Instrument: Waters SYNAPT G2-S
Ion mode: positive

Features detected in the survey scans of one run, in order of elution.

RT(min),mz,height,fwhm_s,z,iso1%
3.71,590.192,5.4e3,30,1,32
3.71,460.249,4.5e3,68,1,36
3.71,205.064,3.8e3,30,-,-
3.71,516.302,3.4e3,80,-,-
3.71,574.217,2.7e3,25,-,-
3.71,525.209,1.8e3,98,-,-
3.71,556.280,1.8e3,59,-,-
3.71,335.236,1.6e3,21,-,-
3.71,585.308,1.3e3,30,-,-
3.71,612.302,1.2e3,21,-,-
3.77,414.319,5.7e3,38,-,-
3.77,482.357,4.9e3,30,-,-
3.77,564.304,3.7e3,26,-,-
3.77,546.295,1.8e3,56,-,-
3.77,476.309,1.6e3,26,-,-
3.86,468.305,2.6e3,33,-,-
3.86,602.263,2.5e3,47,-,-
3.86,538.160,1.4e3,215,-,-
3.92,213.123,5.6e3,21,-,-
3.92,332.242,3.5e3,35,-,-
3.92,191.048,2.5e3,22,-,-
3.92,508.279,2.5e3,30,-,-
3.92,580.139,1.9e3,148,-,-
3.92,245.149,1.8e3,26,-,-
3.92,153.138,1.4e3,16,-,-
3.92,167.118,1.3e3,22,-,-
3.92,675.098,1.2e3,21,-,-
3.92,114.893,1.0e3,38,-,-
4.00,627.530,3.3e3,38,-,-
4.00,484.278,2.8e3,21,-,-
4.00,524.273,2.3e3,25,-,-
4.06,480.306,5.7e3,30,1,28
4.06,782.144,4.0e3,144,1,49
4.06,464.310,3.2e3,38,-,-
4.06,388.304,2.8e3,30,-,-
4.06,339.288,2.6e3,47,-,-
4.06,558.239,2.4e3,38,-,-
4.06,642.202,2.0e3,141,-,-
4.06,623.500,2.0e3,30,-,-
4.06,462.296,1.8e3,59,-,-
4.06,163.039,1.5e3,152,-,-
4.06,674.226,1.3e3,68,-,-
4.13,633.104,4.9e3,127,-,-
4.13,518.261,4.5e3,26,-,-
4.13,708.125,4.2e3,178,-,-
4.13,743.224,3.9e3,33,1,44
4.13,703.139,3.6e3,59,1,31
4.13,500.275,2.7e3,33,-,-
4.13,762.210,2.4e3,127,-,-
4.13,529.107,2.3e3,38,-,-
4.13,578.198,2.1e3,35,-,-
4.13,548.272,2.0e3,38,-,-
4.13,599.499,2.0e3,64,-,-
4.13,506.260,1.8e3,25,-,-
4.13,288.215,1.7e3,16,-,-
4.13,361.364,1.5e3,191,-,-
4.13,825.135,1.4e3,38,-,-
4.13,469.073,1.2e3,59,-,-
4.21,567.159,6.0e3,25,-,-
4.21,763.268,4.9e3,38,1,51
4.21,773.215,4.6e3,35,1,38
4.21,305.013,4.4e3,21,-,-
4.21,673.045,4.3e3,33,1,39
4.21,478.289,4.0e3,21,-,-
4.21,547.219,3.8e3,30,-,-
4.21,343.043,3.0e3,21,-,-
4.21,469.107,3.0e3,30,-,-
4.21,785.215,2.9e3,63,-,-
4.21,846.524,2.8e3,33,-,-
4.21,516.244,2.7e3,21,-,-
4.21,181.097,2.7e3,17,-,-
4.21,803.226,2.6e3,64,-,-
4.21,755.118,2.2e3,84,-,-
4.21,757.182,1.9e3,38,-,-
4.21,715.174,1.8e3,59,-,-
4.21,594.280,1.8e3,89,-,-
4.21,831.226,1.5e3,35,-,-
4.21,653.171,1.1e3,59,-,-
4.27,320.987,5.9e3,21,-,-
4.27,436.280,5.8e3,26,-,-
4.27,549.148,5.3e3,98,-,-
4.27,476.273,4.0e3,30,-,-
4.27,643.139,4.0e3,43,-,-
4.27,530.202,3.9e3,22,-,-
4.27,485.082,3.7e3,80,-,-
4.27,721.148,2.9e3,68,1,39
4.27,691.139,2.9e3,42,-,-
4.27,725.216,2.8e3,30,-,-
4.27,487.277,2.8e3,35,-,-
4.27,711.178,2.8e3,38,-,-
4.27,514.227,2.7e3,17,-,-
4.27,657.072,2.2e3,30,-,-
4.27,485.260,2.1e3,42,-,-
4.27,563.217,1.8e3,21,-,-
4.27,166.072,1.8e3,17,-,-
4.27,639.183,1.4e3,72,-,-
4.27,743.292,1.3e3,42,-,-
4.27,722.506,1.3e3,56,-,-
4.27,429.086,1.2e3,85,-,-
4.35,125.071,5.3e3,26,-,-
